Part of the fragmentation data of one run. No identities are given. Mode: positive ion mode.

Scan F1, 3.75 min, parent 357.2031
{118.0745 | 8 / 139.0342 | 7 / 143.0809 | 8 / 161.0960 | 10 / 169.0324 | 8 / 171.1166 | 7 / 185.0794 | 6 / 191.7890 | 8 / 213.1020 | 7 / 221.8864 | 7 / 223.1422 | 6 / 233.1005 | 7 / 238.2395 | 8 / 241.1575 | 7 / 249.0434 | 6 / 258.0751 | 8 / 274.3419 | 7 / 288.9184 | 5 / 299.1613 | 14 / 300.1762 | 8 / 313.1753 | 4 / 313.9171 | 6 / 341.2109 | 9 / 357.2023 | 100}

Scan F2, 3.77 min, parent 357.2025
{72.0064 | 6 / 146.0674 | 5 / 170.9578 | 5 / 187.0939 | 5 / 187.1157 | 8 / 243.1458 | 5 / 269.1518 | 5 / 270.9047 | 7 / 280.1978 | 6 / 294.3442 | 6 / 298.3596 | 5 / 299.1606 | 10 / 300.1760 | 12 / 313.1761 | 5 / 323.9900 | 6 / 327.0818 | 6 / 328.1769 | 7 / 339.2021 | 8 / 355.1848 | 17 / 357.2043 | 100}

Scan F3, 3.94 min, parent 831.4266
{226.9519 | 8 / 258.7694 | 7 / 263.1677 | 11 / 270.3121 | 7 / 344.1882 | 11 / 352.8791 | 8 / 355.0055 | 12 / 358.2032 | 6 / 417.2140 | 8 / 437.1902 | 100 / 438.1987 | 46 / 439.1919 | 8 / 440.2143 | 11 / 446.0504 | 10 / 455.1703 | 5 / 600.0992 | 8 / 685.6977 | 7 / 689.5388 | 7 / 737.7817 | 7 / 740.6983 | 10}

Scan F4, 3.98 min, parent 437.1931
{120.0465 | 5 / 138.0972 | 3 / 144.0683 | 5 / 209.0282 | 3 / 212.0923 | 4 / 216.9223 | 4 / 219.9431 | 3 / 221.9103 | 3 / 227.9576 | 4 / 231.0783 | 3 / 235.0220 | 3 / 243.1247 | 3 / 259.1540 | 3 / 307.0893 | 3 / 313.2160 | 3 / 315.8102 | 3 / 335.3875 | 4 / 335.7557 | 4 / 341.7668 | 4 / 366.1808 | 3 / 366.9086 | 4 / 375.2818 | 4 / 427.0194 | 3 / 433.6790 | 4 / 437.1930 | 100}

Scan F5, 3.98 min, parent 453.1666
{160.9118 | 5 / 161.0987 | 6 / 188.9990 | 8 / 235.1227 | 6 / 245.1206 | 6 / 258.8529 | 6 / 269.8054 | 7 / 323.1453 | 7 / 323.2276 | 6 / 339.6655 | 6 / 352.8752 | 7 / 359.2445 | 5 / 385.2534 | 6 / 395.1827 | 6 / 413.2677 | 5 / 414.2639 | 5 / 419.7139 | 8 / 436.4312 | 6 / 444.4087 | 6 / 445.3070 | 7 / 453.1668 | 100}

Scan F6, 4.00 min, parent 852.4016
{224.7985 | 6 / 233.0885 | 6 / 233.8792 | 7 / 311.1343 | 7 / 437.1922 | 100 / 438.1924 | 25 / 439.2020 | 13 / 440.2063 | 7 / 441.1923 | 8 / 443.9515 | 7 / 455.1719 | 6 / 455.3205 | 8 / 465.2956 | 7 / 485.1168 | 7 / 645.8577 | 6 / 699.2784 | 6 / 727.2569 | 7 / 736.2754 | 6 / 756.7529 | 7 / 765.9788 | 6 / 780.7675 | 8 / 788.3209 | 7 / 793.4310 | 7 / 807.9775 | 10 / 808.0208 | 6 / 850.0323 | 5}

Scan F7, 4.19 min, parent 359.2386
{95.0813 | 6 / 133.0640 | 6 / 135.0504 | 6 / 138.9640 | 5 / 151.0158 | 7 / 175.8246 | 6 / 190.9743 | 6 / 220.9421 | 7 / 223.2556 | 6 / 254.1579 | 5 / 284.1934 | 6 / 287.9974 | 5 / 300.1572 | 9 / 303.1507 | 6 / 317.1630 | 6 / 339.1891 | 5 / 357.1676 | 7 / 357.2047 | 13 / 359.2417 | 100}

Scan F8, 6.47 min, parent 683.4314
{135.0803 | 4 / 158.9661 | 4 / 225.1775 | 7 / 315.1844 | 4 / 331.1799 | 6 / 331.2125 | 5 / 357.1537 | 5 / 383.1959 | 4 / 391.1769 | 4 / 459.1461 | 4 / 496.7892 | 6 / 550.1903 | 6 / 555.4078 | 4 / 560.4143 | 4 / 572.9169 | 6 / 580.5690 | 5 / 596.9345 | 4 / 606.3175 | 5 / 606.4297 | 6 / 616.0689 | 4 / 643.9974 | 4 / 661.3300 | 6 / 662.4616 | 5 / 683.4354 | 100}

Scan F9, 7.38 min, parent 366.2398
{54.0225 | 5 / 105.0344 | 6 / 134.0344 | 7 / 146.0745 | 5 / 181.1579 | 6 / 189.0479 | 5 / 191.0674 | 6 / 235.2474 | 8 / 251.1646 | 5 / 265.0823 | 5 / 267.1895 | 6 / 270.6981 | 5 / 292.1967 | 6 / 296.0365 | 5 / 307.1341 | 7 / 325.2114 | 33 / 326.2126 | 4 / 327.2251 | 4 / 343.2325 | 5 / 344.2137 | 6 / 366.2401 | 100}

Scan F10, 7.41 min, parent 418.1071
{102.9522 | 6 / 126.9531 | 5 / 176.1967 | 7 / 187.0422 | 4 / 200.1243 | 5 / 242.9224 | 6 / 243.0527 | 5 / 246.0749 | 5 / 278.3419 | 5 / 303.1434 | 6 / 311.1903 | 5 / 315.6616 | 5 / 315.8455 | 5 / 326.2221 | 5 / 329.8123 | 4 / 329.8633 | 4 / 339.2913 | 4 / 341.2701 | 5 / 349.1687 | 7 / 349.1984 | 5 / 378.0047 | 4 / 382.1299 | 100 / 382.9310 | 5 / 383.1330 | 27 / 384.1246 | 43 / 385.1259 | 8 / 416.2551 | 6}

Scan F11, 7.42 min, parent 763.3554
{72.0385 | 2 / 115.0876 | 2 / 222.8035 | 2 / 287.1364 | 2 / 323.2346 | 2 / 327.1826 | 2 / 348.8861 | 2 / 360.2749 | 2 / 361.4355 | 2 / 366.2398 | 100 / 367.2421 | 23 / 368.2544 | 3 / 369.2439 | 5 / 371.2481 | 3 / 382.1297 | 39 / 383.1354 | 9 / 384.0633 | 2 / 384.1257 | 17 / 385.1324 | 7 / 386.1284 | 5 / 418.1077 | 31 / 419.1133 | 5 / 420.1039 | 21 / 420.8520 | 2 / 421.1150 | 5 / 422.0942 | 5 / 435.0891 | 2 / 708.3808 | 2}

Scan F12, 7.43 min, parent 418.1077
{86.0109 | 2 / 153.9796 | 2 / 187.0667 | 2 / 232.8241 | 3 / 232.8940 | 2 / 239.7441 | 2 / 244.1119 | 3 / 276.7769 | 2 / 300.9090 | 2 / 307.1275 | 2 / 338.2912 | 2 / 341.1231 | 2 / 345.0048 | 2 / 346.1565 | 3 / 361.4128 | 2 / 381.1299 | 2 / 382.1309 | 100 / 382.1953 | 4 / 382.4660 | 2 / 383.1325 | 15 / 383.9048 | 3 / 384.0519 | 2 / 384.1276 | 50 / 384.2126 | 2 / 385.1333 | 8 / 386.1240 | 4 / 416.1617 | 2 / 418.1100 | 4}

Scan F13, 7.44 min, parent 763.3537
{148.0150 | 4 / 161.1365 | 4 / 194.9996 | 3 / 266.2244 | 4 / 273.9137 | 3 / 309.2112 | 5 / 346.1494 | 5 / 360.1464 | 3 / 366.2399 | 100 / 366.9837 | 3 / 367.2456 | 25 / 368.2463 | 5 / 369.2355 | 5 / 370.2014 | 6 / 371.1944 | 3 / 382.1314 | 48 / 383.1341 | 15 / 384.1299 | 24 / 385.0565 | 5 / 385.1327 | 12 / 386.1249 | 8 / 418.1091 | 39 / 419.1130 | 7 / 420.1040 | 24 / 421.1052 | 6 / 422.1064 | 9 / 423.1177 | 5 / 432.8958 | 4}

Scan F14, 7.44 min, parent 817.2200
{135.0040 | 3 / 165.1273 | 3 / 169.0971 | 3 / 307.6649 | 3 / 317.9641 | 3 / 318.0422 | 3 / 346.1624 | 5 / 367.2249 | 3 / 381.2154 | 3 / 382.1303 | 83 / 383.0889 | 3 / 383.1346 | 31 / 384.1292 | 100 / 385.1322 | 24 / 386.1274 | 11 / 402.7155 | 3 / 417.9977 | 4 / 418.1069 | 72 / 419.1107 | 30 / 420.1040 | 62 / 421.1046 | 19 / 421.1910 | 3 / 422.1027 | 30 / 423.1046 | 3 / 425.2202 | 5 / 615.0123 | 3 / 628.0765 | 3 / 679.9097 | 3}

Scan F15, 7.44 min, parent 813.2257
{100.9347 | 3 / 197.8923 | 2 / 218.8405 | 3 / 226.9464 | 4 / 229.1460 | 2 / 306.8276 | 3 / 361.2047 | 2 / 377.6565 | 2 / 377.9196 | 3 / 382.1317 | 100 / 382.4604 | 3 / 383.1346 | 23 / 384.1280 | 33 / 384.2343 | 3 / 385.1326 | 14 / 386.1354 | 6 / 391.2714 | 3 / 398.8825 | 2 / 408.4792 | 2 / 413.2735 | 4 / 418.1097 | 63 / 419.1074 | 6 / 420.1036 | 44 / 421.1078 | 12 / 421.2318 | 3 / 422.1013 | 11 / 423.0979 | 3 / 810.5125 | 4}

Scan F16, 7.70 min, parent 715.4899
{46.9231 | 4 / 107.0821 | 4 / 110.1122 | 4 / 149.1353 | 5 / 156.1083 | 5 / 166.2109 | 4 / 171.1185 | 9 / 175.1507 | 4 / 185.1281 | 5 / 186.1314 | 4 / 187.1510 | 4 / 189.1714 | 7 / 191.1886 | 5 / 199.1457 | 4 / 223.0947 | 5 / 226.1701 | 4 / 278.3087 | 4 / 288.9244 | 5 / 309.2217 | 34 / 310.2248 | 17 / 315.2408 | 5 / 366.2367 | 6 / 367.2375 | 4 / 369.2402 | 100 / 370.2424 | 36 / 403.8625 | 5 / 535.8044 | 4 / 715.4874 | 8}

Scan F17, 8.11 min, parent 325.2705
{140.9770 | 11 / 167.0407 | 7 / 192.9428 | 6 / 201.8539 | 9 / 226.1640 | 7 / 243.1395 | 10 / 279.1227 | 6 / 285.2710 | 7 / 323.2470 | 10 / 325.2722 | 100}

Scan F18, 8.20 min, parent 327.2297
{95.0873 | 7 / 123.0833 | 6 / 149.1309 | 6 / 172.1204 | 6 / 194.9412 | 6 / 195.9345 | 8 / 197.0336 | 8 / 221.2436 | 8 / 223.0590 | 8 / 226.2269 | 6 / 228.2280 | 8 / 249.2445 | 7 / 252.1372 | 6 / 277.0782 | 6 / 312.2092 | 7 / 325.2091 | 6 / 325.2655 | 5 / 327.2279 | 100}

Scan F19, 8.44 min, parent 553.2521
{121.0997 | 12 / 158.9584 | 9 / 179.0826 | 9 / 180.0908 | 10 / 184.0896 | 9 / 188.0423 | 10 / 218.8904 | 12 / 243.9413 | 8 / 249.1815 | 8 / 262.9384 | 9 / 272.2624 | 10 / 282.8892 | 8 / 294.9282 | 8 / 353.4171 | 9 / 371.1596 | 11 / 413.2473 | 11 / 417.8114 | 10 / 419.1765 | 17 / 448.3186 | 8 / 458.2677 | 11 / 462.7608 | 9 / 482.3323 | 10 / 505.3469 | 11 / 508.3085 | 8 / 510.4057 | 11 / 519.0031 | 13 / 521.2999 | 8 / 553.2556 | 100}

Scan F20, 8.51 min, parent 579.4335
{107.0799 | 9 / 178.0585 | 11 / 181.0829 | 11 / 194.0583 | 9 / 239.2478 | 8 / 257.2474 | 12 / 262.1577 | 8 / 271.3074 | 12 / 277.1143 | 12 / 281.2077 | 12 / 299.3259 | 9 / 301.2094 | 100 / 302.1700 | 7 / 302.2126 | 24 / 305.2499 | 9 / 319.2247 | 7 / 328.7680 | 11 / 331.2119 | 9 / 439.8129 | 7 / 441.2879 | 7 / 547.3734 | 7 / 554.4786 | 9 / 573.5115 | 9 / 574.0789 | 9 / 576.3749 | 8 / 576.4609 | 7 / 577.3356 | 9 / 579.4298 | 92}

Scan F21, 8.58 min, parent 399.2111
{100.0787 | 2 / 133.1029 | 2 / 136.0732 | 2 / 137.0886 | 2 / 150.1241 | 2 / 152.0740 | 2 / 156.1388 | 2 / 218.0315 | 2 / 226.1700 | 2 / 243.0724 | 2 / 243.7388 | 2 / 245.2201 | 2 / 264.0822 | 2 / 279.8613 | 2 / 283.2610 | 2 / 287.1970 | 3 / 296.0127 | 2 / 307.8568 | 2 / 316.7444 | 2 / 318.6884 | 3 / 330.8249 | 2 / 333.1736 | 3 / 333.8872 | 2 / 335.3835 | 2 / 341.2479 | 2 / 349.0235 | 2 / 393.9410 | 2 / 399.2094 | 100}

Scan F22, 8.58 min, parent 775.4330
{154.9814 | 3 / 158.0239 | 2 / 226.9563 | 4 / 244.0870 | 2 / 253.9354 | 2 / 317.2865 | 2 / 326.3622 | 2 / 334.0072 | 2 / 380.7957 | 2 / 382.3157 | 2 / 384.9157 | 2 / 396.2751 | 2 / 398.1870 | 2 / 398.6717 | 2 / 398.7097 | 2 / 399.2101 | 100 / 400.2144 | 18 / 400.2946 | 2 / 400.7487 | 2 / 401.2079 | 16 / 402.2155 | 2 / 402.2761 | 2 / 402.6514 | 2 / 402.9350 | 2 / 403.1787 | 2 / 437.1833 | 2 / 469.8478 | 2 / 557.8915 | 2}

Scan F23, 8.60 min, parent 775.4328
{137.0840 | 1 / 138.0831 | 1 / 156.1379 | 2 / 157.1320 | 1 / 159.1091 | 1 / 183.0247 | 1 / 194.1029 | 1 / 200.8457 | 1 / 226.9514 | 1 / 243.0747 | 1 / 258.7695 | 1 / 298.9271 | 1 / 305.1109 | 1 / 315.2515 | 1 / 334.2656 | 1 / 346.1257 | 1 / 392.7288 | 1 / 399.2096 | 100 / 399.2969 | 1 / 400.2141 | 24 / 401.2081 | 10 / 402.2113 | 1 / 413.2435 | 1 / 435.1555 | 1 / 441.3175 | 1 / 494.5582 | 2 / 494.7463 | 1 / 637.1318 | 1}

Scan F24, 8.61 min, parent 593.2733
{198.1051 | 7 / 263.1161 | 7 / 311.2359 | 6 / 398.7354 | 6 / 422.8427 | 6 / 431.1832 | 8 / 434.2384 | 7 / 437.1838 | 11 / 459.1888 | 7 / 460.2192 | 9 / 461.2353 | 9 / 463.2488 | 7 / 467.1469 | 9 / 477.2669 | 8 / 488.2690 | 10 / 492.2420 | 10 / 504.8105 | 8 / 505.2151 | 15 / 507.1429 | 8 / 522.1276 | 9 / 533.2500 | 25 / 534.2620 | 14 / 562.3712 | 8 / 563.3486 | 7 / 564.2276 | 7 / 590.3785 | 15 / 591.2571 | 15 / 593.2764 | 100}

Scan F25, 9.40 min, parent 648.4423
{156.1408 | 6 / 158.9762 | 7 / 201.1732 | 8 / 223.1513 | 7 / 226.9583 | 7 / 235.1227 | 7 / 242.0641 | 7 / 242.9241 | 6 / 341.2262 | 7 / 362.9128 | 6 / 369.3448 | 7 / 371.1486 | 6 / 374.8848 | 7 / 442.8744 | 9 / 475.2779 | 7 / 475.3276 | 7 / 509.0722 | 8 / 520.8053 | 9 / 543.3635 | 9 / 548.2456 | 6 / 565.5855 | 6 / 566.0068 | 7 / 569.3689 | 8 / 595.4089 | 8 / 645.3874 | 6 / 645.6503 | 7 / 646.6115 | 7 / 648.4449 | 100}

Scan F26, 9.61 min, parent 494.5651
{111.0649 | 4 / 159.9996 | 3 / 226.9533 | 4 / 242.7278 | 3 / 243.2925 | 3 / 259.1483 | 4 / 259.1739 | 4 / 270.3160 | 3 / 271.3210 | 3 / 279.0971 | 4 / 285.0132 | 3 / 339.0358 | 3 / 380.3816 | 4 / 381.3060 | 3 / 383.8948 | 4 / 388.7690 | 4 / 444.8884 | 4 / 451.8164 | 3 / 455.1392 | 3 / 468.7027 | 3 / 480.3605 | 3 / 480.8754 | 3 / 485.4250 | 3 / 489.0053 | 4 / 494.5673 | 100}

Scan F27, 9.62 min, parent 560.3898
{158.9666 | 6 / 159.1222 | 10 / 183.0953 | 7 / 185.8932 | 7 / 195.1225 | 7 / 198.0862 | 8 / 218.0882 | 8 / 255.1430 | 9 / 266.1928 | 11 / 267.1809 | 9 / 271.1219 | 8 / 288.9140 | 8 / 310.7281 | 9 / 317.8836 | 8 / 404.9268 | 8 / 420.8779 | 7 / 424.9075 | 7 / 448.4848 | 7 / 458.2270 | 8 / 491.1863 | 9 / 514.5487 | 7 / 523.0711 | 7 / 556.7050 | 7 / 557.0525 | 7 / 558.3746 | 6 / 558.5573 | 7 / 560.3878 | 100}

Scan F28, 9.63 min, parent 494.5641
{158.9636 | 5 / 163.1254 | 3 / 167.9216 | 3 / 202.0491 | 3 / 226.9524 | 4 / 242.2782 | 3 / 270.3089 | 4 / 272.7884 | 3 / 306.8102 | 3 / 358.1286 | 3 / 362.9279 | 3 / 369.8383 | 4 / 381.3048 | 3 / 382.3004 | 3 / 386.1938 | 3 / 398.8984 | 3 / 412.2004 | 3 / 413.2719 | 3 / 436.9052 | 4 / 437.2214 | 4 / 456.2636 | 5 / 470.5213 | 5 / 477.0018 | 3 / 488.8982 | 3 / 494.5656 | 100}

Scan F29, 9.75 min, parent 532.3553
{156.1383 | 14 / 177.0247 | 14 / 191.1448 | 13 / 197.1093 | 11 / 210.1174 | 17 / 221.9430 | 11 / 226.9497 | 16 / 254.1515 | 22 / 257.0848 | 11 / 329.2490 | 14 / 336.8325 | 13 / 397.2223 | 11 / 397.8262 | 14 / 400.3708 | 12 / 413.4867 | 22 / 435.1019 | 12 / 465.2142 | 21 / 466.2368 | 11 / 467.2248 | 21 / 481.7693 | 15 / 521.3740 | 22 / 521.8870 | 14 / 528.5463 | 11 / 529.3876 | 14 / 530.3458 | 8 / 530.3764 | 12 / 532.3569 | 100}

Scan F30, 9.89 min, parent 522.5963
{179.0747 | 6 / 184.1761 | 7 / 198.1415 | 7 / 200.8626 | 8 / 252.8709 | 6 / 270.3086 | 10 / 295.2599 | 7 / 299.3539 | 8 / 301.8971 | 6 / 329.2305 | 6 / 355.1404 | 6 / 361.3257 | 8 / 391.2241 | 6 / 392.2127 | 7 / 392.2482 | 7 / 413.2636 | 6 / 439.2419 | 6 / 451.8402 | 7 / 488.3436 | 8 / 488.8250 | 8 / 490.3072 | 6 / 492.4866 | 7 / 510.9146 | 6 / 519.5657 | 7 / 520.2963 | 6 / 520.3326 | 9 / 520.6005 | 8 / 522.5959 | 100}

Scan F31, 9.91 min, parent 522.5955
{116.0505 | 5 / 121.0976 | 4 / 134.9995 | 6 / 135.0526 | 5 / 158.9662 | 6 / 159.0841 | 4 / 159.1193 | 5 / 184.8873 | 7 / 193.0065 | 5 / 252.8770 | 9 / 270.3112 | 10 / 271.3112 | 5 / 307.8990 | 4 / 320.8684 | 6 / 324.2697 | 5 / 325.8809 | 4 / 343.2328 | 5 / 413.2518 | 4 / 456.8336 | 4 / 474.1808 | 5 / 481.2757 | 4 / 482.5383 | 5 / 489.3914 | 4 / 505.3397 | 4 / 520.5942 | 6 / 522.5972 | 100}

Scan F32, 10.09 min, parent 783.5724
{171.0038 | 4 / 176.1467 | 2 / 184.0684 | 2 / 187.1268 | 2 / 189.0019 | 2 / 226.9399 | 2 / 228.0870 | 2 / 275.7815 | 2 / 281.1757 | 3 / 293.2359 | 2 / 294.8911 | 2 / 301.1339 | 7 / 317.3154 | 2 / 351.3817 | 3 / 375.3939 | 2 / 393.2974 | 100 / 393.4092 | 2 / 394.2380 | 2 / 394.3016 | 38 / 395.3002 | 7 / 410.4693 | 2 / 413.1025 | 2 / 413.2647 | 62 / 414.2699 | 25 / 415.2682 | 5 / 434.3220 | 2 / 515.8984 | 2 / 651.8708 | 3}

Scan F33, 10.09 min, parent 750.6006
{52.0213 | 2 / 158.9634 | 3 / 171.0045 | 2 / 175.0522 | 2 / 182.8230 | 2 / 189.0167 | 3 / 190.0141 | 1 / 226.9540 | 5 / 288.7173 | 2 / 297.3330 | 2 / 301.0371 | 2 / 301.1401 | 11 / 302.1477 | 3 / 310.2820 | 2 / 360.3162 | 3 / 361.2317 | 2 / 362.9244 | 5 / 363.3000 | 2 / 411.1671 | 2 / 411.3770 | 2 / 412.9375 | 2 / 413.2664 | 100 / 414.2687 | 28 / 415.2719 | 4 / 432.3002 | 2 / 474.2678 | 2 / 587.3945 | 2 / 669.2054 | 2}

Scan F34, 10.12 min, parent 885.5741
{147.0792 | 4 / 174.9385 | 4 / 226.9497 | 4 / 299.2915 | 4 / 301.1393 | 7 / 302.1250 | 5 / 395.2491 | 4 / 410.4644 | 5 / 413.2648 | 40 / 414.2653 | 26 / 415.2728 | 4 / 430.9345 | 4 / 490.3374 | 5 / 492.5423 | 4 / 493.2990 | 4 / 494.4489 | 5 / 494.5634 | 100 / 495.2989 | 92 / 495.4713 | 5 / 495.5667 | 26 / 496.3011 | 43 / 496.5706 | 12 / 497.3090 | 15 / 539.3984 | 5 / 567.3891 | 4 / 609.2619 | 7 / 826.5464 | 4 / 885.5648 | 11}

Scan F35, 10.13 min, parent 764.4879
{135.0823 | 4 / 145.0442 | 4 / 174.0786 | 5 / 189.0193 | 7 / 208.9499 | 6 / 209.1686 | 4 / 219.0962 | 4 / 221.1780 | 5 / 226.9553 | 8 / 305.1662 | 4 / 338.6968 | 4 / 371.2701 | 4 / 372.2909 | 5 / 374.2093 | 100 / 375.2146 | 31 / 376.2144 | 12 / 377.2148 | 6 / 402.3032 | 4 / 411.1333 | 4 / 413.2645 | 57 / 413.3234 | 4 / 414.2682 | 12 / 488.8485 | 5 / 597.9886 | 4 / 726.7449 | 4 / 746.4873 | 4 / 762.9664 | 4 / 764.4836 | 6}

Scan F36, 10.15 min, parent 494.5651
{184.8909 | 2 / 215.7829 | 2 / 226.9517 | 3 / 240.2708 | 2 / 241.7694 | 2 / 242.2781 | 4 / 245.0639 | 2 / 259.1084 | 2 / 264.8909 | 2 / 279.2852 | 2 / 313.2786 | 2 / 314.2375 | 2 / 324.8856 | 3 / 344.8562 | 2 / 353.2632 | 2 / 362.9384 | 2 / 367.9758 | 2 / 371.1591 | 3 / 413.2757 | 2 / 431.3310 | 2 / 433.3339 | 2 / 441.9565 | 2 / 489.3857 | 2 / 489.8393 | 2 / 491.7970 | 2 / 492.4813 | 2 / 492.9452 | 3 / 494.5632 | 100}

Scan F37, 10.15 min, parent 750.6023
{155.0108 | 12 / 158.9607 | 17 / 187.0690 | 9 / 229.1146 | 10 / 231.1382 | 9 / 233.1639 | 8 / 243.9342 | 10 / 259.0219 | 10 / 299.2087 | 10 / 301.1351 | 19 / 319.3135 | 9 / 353.2408 | 10 / 362.9308 | 8 / 364.6961 | 11 / 413.2638 | 100 / 414.2687 | 30 / 415.2598 | 8 / 446.8906 | 11 / 454.3176 | 9 / 496.5663 | 11 / 547.0705 | 9 / 553.8365 | 10 / 668.3488 | 9 / 703.3296 | 9 / 730.4412 | 9 / 737.1641 | 10 / 747.4059 | 9 / 747.4722 | 15}

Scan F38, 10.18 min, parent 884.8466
{71.9404 | 7 / 146.9801 | 7 / 158.9633 | 8 / 179.0583 | 7 / 208.0619 | 9 / 222.2003 | 7 / 226.9478 | 23 / 234.1860 | 8 / 256.9472 | 8 / 261.1691 | 8 / 293.2143 | 7 / 305.1801 | 7 / 306.9314 | 8 / 466.5309 | 10 / 491.3599 | 7 / 494.5626 | 100 / 495.1435 | 8 / 495.3056 | 15 / 495.5630 | 35 / 513.2238 | 7 / 522.5948 | 7 / 524.8220 | 7 / 531.2586 | 8 / 547.1261 | 7 / 564.3491 | 7 / 607.2861 | 7 / 609.2596 | 7 / 609.8097 | 9}

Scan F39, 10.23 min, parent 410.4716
{93.9403 | 36 / 158.1973 | 45 / 160.1207 | 34 / 165.9295 | 35 / 177.0148 | 50 / 189.0146 | 40 / 204.9573 | 50 / 245.9636 | 38 / 254.8191 | 36 / 294.0417 | 43 / 295.7403 | 38 / 301.1284 | 35 / 301.1548 | 41 / 302.1545 | 39 / 307.1533 | 40 / 307.1881 | 37 / 323.8267 | 36 / 346.7274 | 52 / 351.2969 | 36 / 371.1651 | 30 / 373.1427 | 39 / 395.3425 | 42 / 397.4347 | 43 / 410.4742 | 100}

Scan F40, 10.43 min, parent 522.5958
{95.0929 | 5 / 136.0742 | 4 / 184.8880 | 8 / 236.8128 | 4 / 270.3170 | 7 / 298.2835 | 4 / 314.8765 | 4 / 320.8695 | 6 / 372.0071 | 5 / 375.7823 | 4 / 381.7823 | 4 / 385.1847 | 4 / 388.8472 | 4 / 395.2332 | 5 / 428.6569 | 4 / 456.8283 | 5 / 475.3289 | 4 / 483.3401 | 5 / 488.8356 | 5 / 489.3726 | 4 / 505.5432 | 3 / 506.1743 | 4 / 519.2973 | 4 / 519.3381 | 6 / 519.5558 | 4 / 520.3629 | 5 / 520.5762 | 5 / 522.5952 | 100}

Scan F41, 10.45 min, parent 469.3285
{116.0495 | 2 / 128.9521 | 2 / 129.0290 | 2 / 184.8898 | 2 / 191.1390 | 2 / 193.0671 | 2 / 200.9528 | 2 / 223.1392 | 2 / 242.2854 | 3 / 246.2465 | 2 / 265.8120 | 2 / 271.0684 | 2 / 271.3044 | 3 / 276.9655 | 2 / 313.8217 | 2 / 316.8187 | 2 / 334.8115 | 2 / 348.2318 | 2 / 410.2910 | 2 / 425.8599 | 2 / 427.2904 | 2 / 447.2657 | 2 / 466.3239 | 2 / 466.5341 | 35 / 467.3042 | 2 / 467.3216 | 3 / 467.5337 | 17 / 469.3284 | 100}

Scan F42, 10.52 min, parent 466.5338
{120.9882 | 3 / 128.9523 | 3 / 139.0695 | 4 / 140.8165 | 3 / 153.0894 | 4 / 184.8834 | 4 / 197.9820 | 2 / 203.0746 | 3 / 205.0505 | 3 / 210.2385 | 3 / 226.9558 | 4 / 227.9516 | 3 / 235.2295 | 2 / 243.2941 | 3 / 243.9349 | 3 / 265.9616 | 3 / 289.8985 | 2 / 314.8419 | 3 / 329.1224 | 3 / 362.2572 | 3 / 364.8909 | 3 / 399.4553 | 3 / 401.1317 | 3 / 405.4402 | 3 / 439.0003 | 2 / 447.0012 | 3 / 464.5140 | 2 / 466.5340 | 100}

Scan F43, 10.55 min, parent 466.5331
{75.0874 | 3 / 107.9761 | 3 / 184.8880 | 2 / 189.1664 | 2 / 191.0984 | 4 / 210.8050 | 3 / 214.2560 | 2 / 226.9451 | 3 / 229.2702 | 3 / 242.2780 | 8 / 248.2032 | 4 / 261.1803 | 2 / 269.9336 | 3 / 270.3097 | 2 / 295.2506 | 3 / 368.1038 | 2 / 399.7746 | 3 / 408.4724 | 3 / 436.4822 | 3 / 437.8513 | 3 / 449.3027 | 2 / 462.5399 | 3 / 463.2855 | 2 / 463.3449 | 2 / 463.5035 | 5 / 463.8506 | 3 / 464.4123 | 3 / 466.5363 | 100}

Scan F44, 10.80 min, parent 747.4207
{158.9558 | 8 / 176.1167 | 20 / 201.0629 | 12 / 226.9561 | 15 / 241.1265 | 9 / 320.8593 | 15 / 336.8211 | 8 / 355.1866 | 29 / 357.1874 | 9 / 362.9315 | 9 / 397.1971 | 66 / 398.2055 | 8 / 399.2118 | 12 / 415.2065 | 100 / 416.2111 | 49 / 568.5091 | 9 / 569.3404 | 38 / 570.3533 | 36 / 571.3314 | 10 / 575.2770 | 20 / 576.2658 | 11 / 578.4415 | 9 / 660.6287 | 9 / 709.3968 | 9 / 710.3682 | 9 / 718.8861 | 9 / 745.4484 | 8 / 747.4211 | 69}

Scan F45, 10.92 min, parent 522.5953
{126.9461 | 3 / 138.9331 | 3 / 139.1514 | 4 / 158.9608 | 3 / 181.9489 | 3 / 182.9032 | 2 / 184.8911 | 10 / 185.8923 | 2 / 190.0781 | 3 / 226.9396 | 3 / 252.8721 | 3 / 253.2410 | 2 / 254.8016 | 3 / 270.3157 | 4 / 337.2299 | 3 / 357.2772 | 3 / 408.7963 | 3 / 424.8620 | 3 / 456.8521 | 4 / 481.5309 | 3 / 484.9579 | 3 / 501.4258 | 3 / 505.1852 | 2 / 514.3384 | 3 / 520.4019 | 3 / 520.5806 | 4 / 520.9268 | 3 / 522.5947 | 100}

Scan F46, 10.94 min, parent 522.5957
{137.0581 | 3 / 179.9170 | 3 / 182.9059 | 3 / 184.8859 | 7 / 190.9792 | 4 / 207.2590 | 3 / 224.1121 | 3 / 226.9516 | 4 / 270.3128 | 15 / 271.1827 | 4 / 271.3118 | 4 / 279.1655 | 3 / 282.3134 | 3 / 284.3200 | 4 / 320.8615 | 4 / 345.0374 | 3 / 371.1707 | 3 / 388.8578 | 3 / 431.7569 | 3 / 446.2724 | 3 / 456.3222 | 3 / 456.8453 | 3 / 517.8334 | 4 / 519.3427 | 3 / 519.8417 | 3 / 520.3135 | 3 / 520.4226 | 3 / 522.5942 | 100}

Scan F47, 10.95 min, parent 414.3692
{134.9876 | 4 / 209.2234 | 6 / 291.1093 | 3 / 299.9598 | 5 / 337.2481 | 5 / 337.9795 | 5 / 399.3071 | 5 / 411.4726 | 5 / 414.3694 | 100}

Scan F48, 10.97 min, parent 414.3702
{129.0494 | 5 / 149.0216 | 4 / 150.9765 | 5 / 151.0768 | 6 / 211.1455 | 6 / 247.1250 | 5 / 299.6709 | 4 / 348.2173 | 5 / 355.3394 | 5 / 371.1638 | 3 / 372.1690 | 7 / 372.6760 | 4 / 376.3658 | 4 / 411.4722 | 8 / 414.3713 | 100}

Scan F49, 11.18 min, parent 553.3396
{128.0726 | 5 / 155.1478 | 5 / 158.9589 | 4 / 226.9471 | 8 / 227.2284 | 4 / 230.9788 | 4 / 282.8565 | 4 / 345.2975 | 5 / 352.9029 | 4 / 385.3854 | 4 / 435.3141 | 4 / 441.2155 | 19 / 442.2226 | 6 / 443.5413 | 5 / 462.6764 | 4 / 494.2118 | 4 / 494.4375 | 4 / 496.3910 | 5 / 496.9809 | 4 / 497.0741 | 5 / 497.2766 | 100 / 498.2841 | 47 / 499.2805 | 11 / 533.2702 | 4 / 550.4763 | 4 / 550.6267 | 6 / 551.3494 | 4 / 551.6432 | 8}

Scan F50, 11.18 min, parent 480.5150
{138.0343 | 5 / 144.1330 | 5 / 158.9589 | 6 / 172.1156 | 5 / 180.8747 | 6 / 208.1489 | 6 / 228.2335 | 6 / 242.2936 | 5 / 248.7645 | 5 / 256.2628 | 21 / 256.2904 | 13 / 256.8558 | 5 / 259.9078 | 4 / 284.2941 | 7 / 298.3224 | 5 / 312.1001 | 7 / 312.3365 | 5 / 343.1301 | 6 / 349.1879 | 5 / 404.8479 | 4 / 411.1150 | 6 / 414.3739 | 5 / 439.2971 | 5 / 441.2975 | 5 / 464.9567 | 7 / 478.3555 | 6 / 478.5253 | 5 / 480.5140 | 100}

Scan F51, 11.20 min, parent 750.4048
{109.1036 | 9 / 119.0670 | 11 / 228.1586 | 10 / 242.9190 | 15 / 257.1163 | 9 / 260.2440 | 13 / 312.9337 | 10 / 321.2656 | 9 / 357.2473 | 10 / 404.9106 | 9 / 409.1427 | 10 / 494.5863 | 10 / 496.5712 | 15 / 605.7870 | 9 / 632.4775 | 9 / 679.4250 | 18 / 682.6204 | 9 / 693.3522 | 10 / 708.3957 | 11 / 709.3766 | 100 / 710.3850 | 42 / 711.3815 | 39 / 711.7209 | 13 / 712.3817 | 21 / 713.3802 | 14 / 746.5535 | 10 / 747.4301 | 14 / 747.4866 | 10}

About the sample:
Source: Cyanobacteria
Instrument: maXis
This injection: method: maXis instrument
Dataset: Cyanobacterial collection Plate31
